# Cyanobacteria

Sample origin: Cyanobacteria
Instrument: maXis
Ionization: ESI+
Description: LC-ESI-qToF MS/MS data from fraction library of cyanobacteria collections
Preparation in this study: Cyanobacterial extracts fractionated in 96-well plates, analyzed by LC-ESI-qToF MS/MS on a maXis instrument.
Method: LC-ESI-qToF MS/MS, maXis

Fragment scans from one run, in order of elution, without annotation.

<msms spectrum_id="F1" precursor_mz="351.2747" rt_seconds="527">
<mz>100.076 123.120 125.131 127.021 135.086 147.077 147.116 149.021 162.100 189.122 217.151 218.176 240.153 256.162 273.076 275.079 287.171 287.237 293.969 302.268 303.223 303.268 304.266 306.253 307.169 320.271 323.291 323.778 325.097 326.150 333.276 335.237 336.247 341.787 349.185 349.259</mz>
<I>9 9 8 8 9 9 8 9 8 8 8 11 8 9 9 8 11 8 12 8 12 12 14 9 9 10 11 8 9 8 9 8 8 9 100 11</I>
</msms>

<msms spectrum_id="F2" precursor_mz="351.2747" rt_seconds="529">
<mz>93.074 94.982 95.084 100.075 109.099 131.905 133.071 149.082 159.114 160.133 164.144 175.117 179.175 189.042 201.027 203.098 211.071 211.100 245.179 259.207 269.967 281.102 291.157 293.279 294.283 301.175 302.257 303.266 305.243 306.246 307.288 329.291 332.172 334.275 341.791 349.185</mz>
<I>9 9 13 11 10 11 9 9 11 10 10 9 10 9 11 10 9 11 9 11 13 10 10 19 10 9 32 46 27 10 9 12 10 13 12 100</I>
</msms>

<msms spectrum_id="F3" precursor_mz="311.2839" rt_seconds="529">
<mz>61.004 95.085 97.110 107.090 109.101 111.118 115.074 123.118 124.120 125.131 137.131 138.133 139.146 149.132 151.148 153.164 167.133 167.176 174.943 175.112 177.166 180.183 193.193 227.192 229.070 229.218 249.256 250.259 251.173 258.870 267.270 268.269 291.266 293.260 296.308 309.134</mz>
<I>25 25 23 26 61 25 35 27 20 19 26 20 31 75 24 23 23 20 21 28 21 24 49 26 29 25 35 29 31 21 40 24 21 23 25 100</I>
</msms>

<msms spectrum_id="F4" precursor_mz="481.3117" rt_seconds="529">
<mz>131.088 132.088 165.096 166.105 168.065 168.107 193.099 203.143 214.085 217.119 228.110 258.883 273.095 335.284 341.147 341.236 345.251 373.277 373.954 379.264 398.263 399.220 401.263 411.219 418.043 419.359 437.207 437.336 442.173 442.253 445.381 461.364 463.337 478.331 479.166 479.336</mz>
<I>73 70 92 75 68 76 63 78 86 63 70 84 59 57 57 56 70 57 78 68 70 100 57 71 59 56 92 63 57 60 56 62 57 57 78 62</I>
</msms>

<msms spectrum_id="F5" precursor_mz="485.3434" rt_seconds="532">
<mz>116.062 163.146 165.106 173.032 177.114 183.049 225.082 240.882 247.106 247.240 283.175 319.133 325.255 331.190 341.218 353.266 357.664 365.235 371.250 413.276 417.157 429.886 432.150 439.270 447.321 450.317 467.395 469.191 470.312 471.327 472.325 482.356 482.706 483.273 483.349 483.559</mz>
<I>56 53 40 41 45 47 43 45 43 45 45 44 54 37 36 43 46 35 43 47 41 35 36 35 43 35 35 37 51 36 43 36 36 41 100 42</I>
</msms>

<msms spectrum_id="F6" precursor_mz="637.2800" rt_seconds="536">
<mz>129.068 130.038 153.087 158.963 173.077 173.098 234.059 236.033 299.193 370.300 373.239 373.277 382.345 430.914 447.185 449.081 462.208 466.225 478.227 485.378 504.369 521.227 521.287 527.325 534.276 549.253 576.862 577.281 578.278 579.300 591.246 606.888 609.273 633.430 635.287 635.379</mz>
<I>23 24 20 27 20 23 28 20 23 20 21 20 28 29 40 21 33 20 25 20 20 20 20 33 21 31 20 100 62 27 20 25 50 20 25 33</I>
</msms>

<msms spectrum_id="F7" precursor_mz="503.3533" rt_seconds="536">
<mz>109.062 128.069 133.088 142.057 149.102 155.073 161.093 164.044 192.116 211.100 221.155 231.884 243.139 247.131 277.116 299.086 309.207 320.865 371.254 379.183 388.283 397.172 404.287 410.300 412.322 422.217 433.206 457.287 457.768 458.770 463.770 465.839 499.994 500.364 501.300 501.334</mz>
<I>98 87 68 62 68 65 73 80 90 65 70 93 92 77 78 62 75 68 65 100 67 70 62 63 68 88 70 73 62 63 83 100 63 63 93 88</I>
</msms>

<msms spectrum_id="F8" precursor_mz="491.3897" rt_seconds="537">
<mz>111.117 125.164 137.101 139.079 140.086 153.092 176.085 177.085 180.077 205.117 207.151 213.114 218.141 256.121 276.170 329.035 351.421 365.239 374.212 394.325 419.274 423.203 427.406 430.380 439.312 447.391 449.262 449.305 451.321 452.328 469.331 470.337 473.395 473.451 485.347 488.292</mz>
<I>9 9 10 9 10 9 10 9 8 9 10 13 11 8 9 9 9 9 8 8 9 9 15 14 16 16 12 10 100 32 12 14 9 11 9 8</I>
</msms>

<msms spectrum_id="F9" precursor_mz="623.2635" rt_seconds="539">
<mz>47.002 163.104 207.099 212.137 226.958 245.013 247.236 257.118 261.228 264.161 284.291 302.308 381.273 434.202 443.118 461.195 462.200 463.205 471.260 475.209 489.235 518.223 535.268 536.235 563.262 564.266 565.268 595.257 595.303 604.601 605.667 619.404 620.399 621.292 621.357 621.413</mz>
<I>14 15 15 16 25 15 15 16 16 14 48 20 16 19 15 15 33 46 18 22 17 24 18 16 100 92 18 36 15 25 14 19 22 24 18 26</I>
</msms>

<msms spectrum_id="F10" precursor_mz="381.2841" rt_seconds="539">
<mz>107.966 109.101 149.130 158.970 209.106 226.136 254.206 255.032 288.064 295.194 303.193 305.173 313.215 336.165 339.098 340.757 347.098 348.965 353.175 361.292 362.837 363.304 365.286 378.326 379.216</mz>
<I>75 67 65 82 84 93 64 100 64 73 69 71 67 65 71 71 78 89 76 76 78 78 64 73 80</I>
</msms>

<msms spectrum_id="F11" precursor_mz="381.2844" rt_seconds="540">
<mz>105.070 109.100 110.105 127.116 139.030 147.060 157.104 162.975 171.115 173.008 189.164 193.195 195.111 198.016 199.031 203.015 203.146 205.079 239.236 242.921 243.939 283.121 287.224 295.882 307.273 313.116 331.211 336.184 338.337 350.897 365.332 366.321 372.261 378.276 379.162 379.218</mz>
<I>41 100 59 35 35 31 28 38 39 32 39 30 28 29 40 32 42 38 53 30 33 31 29 29 29 37 39 30 29 31 65 48 30 28 29 51</I>
</msms>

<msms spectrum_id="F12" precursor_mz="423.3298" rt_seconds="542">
<mz>106.956 107.083 109.105 130.088 143.088 143.107 158.968 159.976 160.125 161.138 175.148 177.164 179.188 189.172 191.180 201.166 207.096 221.190 247.212 253.113 288.921 314.252 323.272 340.196 342.247 345.210 348.342 353.269 357.821 367.257 377.232 380.295 383.345 397.375 407.370 408.373</mz>
<I>73 66 66 65 66 56 61 56 57 59 57 71 59 65 65 63 56 66 90 62 84 62 57 58 59 85 71 65 62 59 67 62 59 65 100 91</I>
</msms>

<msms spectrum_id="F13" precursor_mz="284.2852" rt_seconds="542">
<mz>128.107 130.129 141.979 148.985 152.069 173.994 219.952 220.156 243.101 247.255 261.171 268.187 282.194</mz>
<I>91 96 80 62 70 100 87 75 62 77 70 75 77</I>
</msms>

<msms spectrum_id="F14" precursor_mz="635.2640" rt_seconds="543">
<mz>121.064 135.137 137.096 199.119 226.965 264.149 271.844 341.115 362.925 443.300 447.214 447.230 448.213 462.212 473.231 474.210 475.209 476.223 477.221 481.334 487.259 492.213 499.358 519.241 519.281 547.271 559.271 561.245 569.312 575.265 576.269 577.281 593.276 607.288 633.408 633.536</mz>
<I>19 23 21 19 24 20 20 26 32 19 21 20 28 20 28 32 29 19 23 21 22 21 21 19 31 72 29 23 52 100 80 47 19 42 29 19</I>
</msms>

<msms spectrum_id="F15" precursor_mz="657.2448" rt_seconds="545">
<mz>151.140 179.145 225.100 227.207 230.050 243.204 265.956 288.102 303.102 329.259 345.202 348.238 354.202 360.137 361.157 363.183 365.128 399.133 401.203 438.361 479.253 513.361 543.362 550.259 561.421 581.248 589.868 590.264 618.255 640.437 653.390 654.113 654.785 655.359 655.416 655.450</mz>
<I>62 71 74 84 78 75 67 75 71 70 68 65 68 65 81 83 67 70 74 68 74 65 71 67 70 64 64 88 77 74 87 80 75 80 100 80</I>
</msms>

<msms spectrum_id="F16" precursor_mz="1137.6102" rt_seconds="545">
<mz>259.066 275.128 285.137 325.208 335.977 355.146 356.144 363.267 388.219 403.291 429.221 485.359 497.198 501.353 503.366 504.361 505.388 507.314 509.364 525.348 553.363 606.397 622.518 641.198 644.594 653.410 656.879 657.269 657.531 658.269 659.277 660.273 661.145 661.281 928.719 978.197</mz>
<I>3 3 3 3 3 3 3 3 3 3 3 3 3 3 7 5 3 3 3 3 3 3 3 3 3 3 3 100 3 40 16 5 3 3 3 3</I>
</msms>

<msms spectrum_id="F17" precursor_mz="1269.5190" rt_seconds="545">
<mz>109.103 213.079 243.940 255.061 277.119 289.228 296.116 323.130 392.221 407.052 466.349 575.275 577.320 591.261 594.440 623.278 631.328 633.421 634.372 634.381 634.703 635.287 636.292 637.294 637.454 638.305 639.419 657.261 658.303 711.523 717.439 739.168 775.460 794.423 888.481 1221.090</mz>
<I>3 3 3 3 3 3 3 3 3 4 3 4 3 3 3 3 3 4 4 4 4 100 40 15 3 6 3 3 3 3 3 3 4 3 3 3</I>
</msms>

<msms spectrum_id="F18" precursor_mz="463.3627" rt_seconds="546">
<mz>111.116 125.132 137.059 137.096 137.130 138.095 139.075 149.095 159.115 161.098 165.089 167.070 177.091 178.093 179.073 179.105 181.085 189.124 217.120 289.297 333.240 347.253 386.361 390.304 399.358 403.358 404.360 410.355 417.373 427.356 428.358 435.381 445.368 446.371 447.374 461.327</mz>
<I>8 8 12 6 6 6 12 6 6 9 7 9 66 13 10 7 7 6 7 6 5 9 5 10 18 14 13 6 8 28 15 6 100 40 11 5</I>
</msms>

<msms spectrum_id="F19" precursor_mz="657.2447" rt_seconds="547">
<mz>161.131 172.130 193.124 203.072 217.063 223.089 226.116 227.111 231.135 259.129 279.090 302.129 319.207 334.166 337.072 341.180 350.116 353.246 359.216 365.239 371.184 373.194 459.357 500.865 503.361 517.291 519.330 545.252 579.411 592.258 597.413 618.186 637.398 653.434 655.376 655.436</mz>
<I>38 37 39 38 39 50 38 47 42 65 38 38 47 42 47 39 45 72 39 47 40 46 45 39 38 37 64 43 42 47 40 40 41 53 81 100</I>
</msms>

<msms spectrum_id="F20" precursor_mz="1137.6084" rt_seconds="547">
<mz>144.090 163.077 207.059 304.062 353.176 354.235 357.212 370.211 429.184 440.017 441.134 448.916 503.367 511.302 522.323 550.931 566.374 624.337 635.285 643.331 643.392 646.419 649.347 651.392 657.266 658.273 659.280 660.275 693.305 705.325 741.486 757.438 773.356 791.604 796.781 808.146</mz>
<I>7 6 6 7 6 6 6 6 6 6 7 7 5 6 8 5 6 6 5 6 5 6 5 5 100 24 28 6 5 9 5 6 5 5 5 6</I>
</msms>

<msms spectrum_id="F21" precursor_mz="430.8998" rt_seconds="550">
<mz>97.100 107.085 142.130 165.091 189.054 205.119 206.118 211.209 215.196 221.217 226.950 293.133 302.142 311.288 359.045 362.932 369.166 374.272 378.183 403.222 403.262 412.321 415.296 428.289 428.369 429.200 429.232 429.267 429.314 429.375</mz>
<I>28 24 22 17 19 22 24 19 19 24 100 23 24 26 25 24 20 23 26 19 19 25 19 26 20 25 15 49 70 58</I>
</msms>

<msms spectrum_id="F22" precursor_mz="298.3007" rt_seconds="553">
<mz>102.085 113.097 133.101 137.101 146.106 157.144 161.136 166.955 200.198 227.012 228.198 238.254 243.123 246.249 248.986 254.969 255.077 256.108 256.265 257.266 274.267 295.117</mz>
<I>5 5 5 4 5 4 4 5 5 5 5 7 4 5 5 5 4 4 100 23 5 5</I>
</msms>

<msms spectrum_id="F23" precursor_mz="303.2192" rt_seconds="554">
<mz>127.032 171.123 179.113 185.134 187.146 187.858 192.093 231.083 237.131 243.101 249.149 253.217 259.209 281.098 300.279 301.089 301.126 301.195 301.225 301.301</mz>
<I>24 19 22 17 17 24 18 16 21 17 15 14 16 22 12 18 100 19 18 21</I>
</msms>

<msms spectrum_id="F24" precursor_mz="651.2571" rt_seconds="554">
<mz>147.086 186.097 205.829 223.064 235.121 241.196 242.927 251.201 256.260 267.907 370.244 371.179 437.240 458.248 462.188 471.347 475.204 480.302 489.202 493.238 513.184 517.226 564.260 566.246 573.251 591.376 592.266 593.271 594.272 626.384 627.363 633.270 634.273 648.448 649.405 649.453</mz>
<I>37 34 39 39 40 42 38 40 42 34 35 36 37 34 34 47 47 45 34 35 35 58 43 34 35 40 100 74 34 37 34 44 39 44 43 88</I>
</msms>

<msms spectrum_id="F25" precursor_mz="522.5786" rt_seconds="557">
<mz>110.074 144.080 204.134 207.111 210.894 253.107 270.314 271.171 279.237 304.263 320.859 339.132 371.161 390.288 393.148 407.233 423.386 428.862 431.297 433.366 446.069 446.359 455.257 479.266 480.273 481.036 481.276 482.307 483.300 499.388 503.291 506.256 507.250 519.354 519.403 520.311</mz>
<I>26 33 28 22 20 23 32 23 23 22 21 20 20 26 24 27 22 22 24 29 20 24 24 100 44 20 31 27 28 28 25 27 22 27 26 24</I>
</msms>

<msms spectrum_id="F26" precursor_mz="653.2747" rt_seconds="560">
<mz>137.059 172.127 187.038 187.117 192.146 203.143 207.139 278.143 279.133 303.153 341.140 389.160 391.208 421.244 422.245 465.237 473.289 481.224 495.216 503.239 508.256 517.408 522.294 523.299 549.288 573.276 581.294 590.278 591.301 594.279 609.306 610.306 611.314 643.300 651.312 651.427</mz>
<I>13 11 14 15 13 12 13 12 13 11 11 16 12 11 24 21 11 12 14 21 13 14 15 17 20 11 20 11 16 16 100 28 14 13 74 20</I>
</msms>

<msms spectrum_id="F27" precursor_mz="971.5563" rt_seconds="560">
<mz>264.070 289.296 290.065 299.102 319.104 319.267 347.099 363.090 411.307 463.134 475.226 478.164 505.181 507.405 533.237 534.216 547.391 609.389 623.427 633.294 634.908 639.387 651.432 659.350 661.362 715.348 721.436 731.391 745.389 787.445 841.483 855.503 883.501 884.503 885.515 953.578</mz>
<I>24 25 24 24 30 25 61 42 26 26 26 30 29 26 35 29 32 25 25 26 30 25 26 32 43 25 39 30 29 50 27 26 100 72 33 42</I>
</msms>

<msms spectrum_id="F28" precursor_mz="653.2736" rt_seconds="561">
<mz>139.152 159.081 166.138 184.123 207.099 226.951 233.924 285.207 293.120 297.178 307.204 341.206 341.239 354.149 373.185 377.119 452.214 465.230 492.228 495.260 503.243 516.227 520.368 579.289 587.279 593.267 593.402 605.445 607.432 609.311 610.062 610.304 610.346 650.411 651.291 651.416</mz>
<I>26 26 26 32 27 76 28 32 29 28 26 32 28 30 27 27 27 34 36 26 72 26 34 33 28 29 33 26 27 94 29 55 42 34 54 100</I>
</msms>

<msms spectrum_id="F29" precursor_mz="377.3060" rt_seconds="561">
<mz>105.068 132.049 137.019 141.064 147.082 150.026 157.099 158.108 159.116 166.084 170.112 198.136 199.093 204.151 208.117 209.132 227.116 236.121 241.203 247.089 250.076 289.120 291.130 297.188 301.137 332.705 341.099 344.334 345.284 347.725 359.298 366.136 366.856 375.127 375.187 375.288</mz>
<I>12 10 11 12 12 14 20 11 11 13 14 12 15 12 9 9 11 14 13 10 9 10 9 11 12 10 10 9 9 13 11 9 11 15 10 100</I>
</msms>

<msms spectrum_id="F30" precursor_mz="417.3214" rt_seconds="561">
<mz>68.068 97.063 119.085 120.086 123.122 131.087 145.100 146.072 146.103 149.094 150.102 153.074 161.136 175.113 188.122 189.128 191.107 191.181 192.110 193.035 199.155 218.199 219.211 244.052 260.181 269.192 269.224 349.184 357.309 372.181 379.271 381.315 382.314 399.321 400.334 415.193</mz>
<I>32 38 38 39 28 37 28 36 32 36 31 30 31 31 30 35 28 31 37 30 28 32 29 30 39 30 34 28 33 31 35 57 65 100 71 49</I>
</msms>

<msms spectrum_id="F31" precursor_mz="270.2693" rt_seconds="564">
<mz>63.931 137.131 156.855 158.960 205.017 215.152 218.146 219.144 237.148 241.005 268.158</mz>
<I>44 43 44 39 37 58 39 51 100 36 39</I>
</msms>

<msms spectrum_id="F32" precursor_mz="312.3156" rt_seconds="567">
<mz>98.957 109.101 116.952 130.165 146.065 161.101 163.074 163.153 171.053 175.082 184.172 200.869 203.118 228.119 233.039 246.949 249.080 259.857 267.097 267.969 271.125 282.686 299.705 310.142 310.202 310.312</mz>
<I>25 23 23 23 20 22 22 24 33 32 28 21 24 34 26 23 19 22 25 23 35 22 25 44 15 100</I>
</msms>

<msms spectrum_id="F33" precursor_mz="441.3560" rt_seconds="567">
<mz>110.105 123.113 125.133 133.108 135.169 139.110 142.936 149.097 151.111 163.107 163.166 165.162 177.166 179.103 187.149 205.196 221.155 231.084 249.108 251.176 267.204 271.159 271.247 279.100 287.234 327.232 339.315 371.203 404.354 405.384 422.375 427.355 436.425 438.312 439.202 439.321</mz>
<I>84 78 98 91 75 85 84 82 71 69 93 71 78 71 69 69 69 84 78 71 87 85 98 100 78 73 76 78 80 87 82 78 76 89 73 84</I>
</msms>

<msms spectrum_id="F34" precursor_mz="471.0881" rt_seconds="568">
<mz>95.083 107.081 116.051 120.087 123.078 126.139 128.141 133.120 155.142 172.115 173.113 174.109 195.098 204.083 236.161 245.160 245.225 265.064 265.955 268.015 284.727 286.032 332.959 355.255 371.149 374.211 405.219 410.424 418.348 427.301 433.400 450.815 469.291 469.371</mz>
<I>22 26 88 27 28 21 22 26 31 100 24 27 22 23 22 22 26 23 30 22 26 17 26 27 20 30 24 34 24 46 20 23 77 47</I>
</msms>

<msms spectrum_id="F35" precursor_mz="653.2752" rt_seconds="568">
<mz>407.222 420.228 421.238 422.245 423.248 448.261 449.262 450.277 451.210 452.221 465.229 466.232 467.240 479.246 492.215 493.217 493.257 503.244 504.246 521.292 522.297 537.252 549.286 550.289 551.269 565.280 566.287 567.290 575.267 576.270 593.278 594.279 595.282 607.288 635.284 636.288</mz>
<I>14 10 34 34 15 18 10 11 18 15 53 38 12 10 18 11 11 69 24 29 30 12 76 33 19 24 100 36 39 21 36 22 10 21 75 28</I>
</msms>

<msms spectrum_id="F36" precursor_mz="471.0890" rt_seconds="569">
<mz>116.053 118.062 141.091 172.115 174.107 183.136 212.098 212.960 219.161 241.948 261.187 265.966 268.024 285.023 286.033 288.028 290.020 301.147 319.121 343.146 351.707 372.680 377.266 403.312 414.352 432.178 442.658 469.176 469.228 469.291 469.354 469.395</mz>
<I>58 16 18 100 18 18 20 16 16 17 16 13 16 17 14 24 16 18 15 20 20 15 15 10 14 17 19 14 14 42 27 34</I>
</msms>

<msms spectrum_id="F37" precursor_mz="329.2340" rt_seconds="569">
<mz>109.063 160.134 185.089 214.998 222.100 224.139 230.107 243.120 261.165 266.109 269.195 270.074 288.136 311.207 327.116 327.216</mz>
<I>81 83 73 56 83 94 100 71 76 73 60 60 73 65 57 43</I>
</msms>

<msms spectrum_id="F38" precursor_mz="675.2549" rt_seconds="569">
<mz>191.145 200.984 208.071 211.096 253.199 274.036 285.103 355.239 421.240 452.223 498.205 503.241 504.248 513.243 515.332 521.269 522.297 543.291 544.274 549.232 549.285 549.437 550.286 551.293 571.266 572.275 587.209 588.268 599.257 600.266 616.265 631.299 633.289 642.438 671.458 673.460</mz>
<I>6 8 6 6 6 6 7 6 7 7 8 15 7 8 6 6 12 7 6 6 100 8 25 10 19 7 6 16 20 8 20 9 8 10 7 10</I>
</msms>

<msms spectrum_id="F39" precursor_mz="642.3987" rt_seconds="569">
<mz>113.059 144.078 155.095 157.099 188.098 189.060 207.119 237.220 278.143 291.279 313.275 317.215 331.186 343.238 358.213 362.929 371.159 371.187 462.326 474.112 486.253 489.356 492.293 513.358 515.357 523.383 526.287 549.294 593.420 598.419 615.452 618.393 639.409 639.494 640.409 640.575</mz>
<I>16 25 22 17 19 18 24 18 17 17 22 18 20 22 19 16 17 19 17 17 20 17 17 25 27 16 21 27 16 17 20 16 100 16 56 27</I>
</msms>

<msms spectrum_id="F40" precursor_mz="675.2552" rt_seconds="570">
<mz>93.064 138.065 225.099 289.170 333.206 362.265 406.208 420.228 421.239 422.238 429.204 443.215 498.200 499.201 503.242 504.239 521.287 543.270 544.272 549.284 550.287 551.289 571.266 572.275 587.265 588.265 599.257 600.263 615.261 616.261 617.263 631.289 632.283 671.448 673.256 673.457</mz>
<I>6 5 5 6 5 5 8 9 16 6 7 7 6 9 15 8 7 5 11 100 65 7 26 11 10 9 23 5 7 24 9 9 6 7 10 14</I>
</msms>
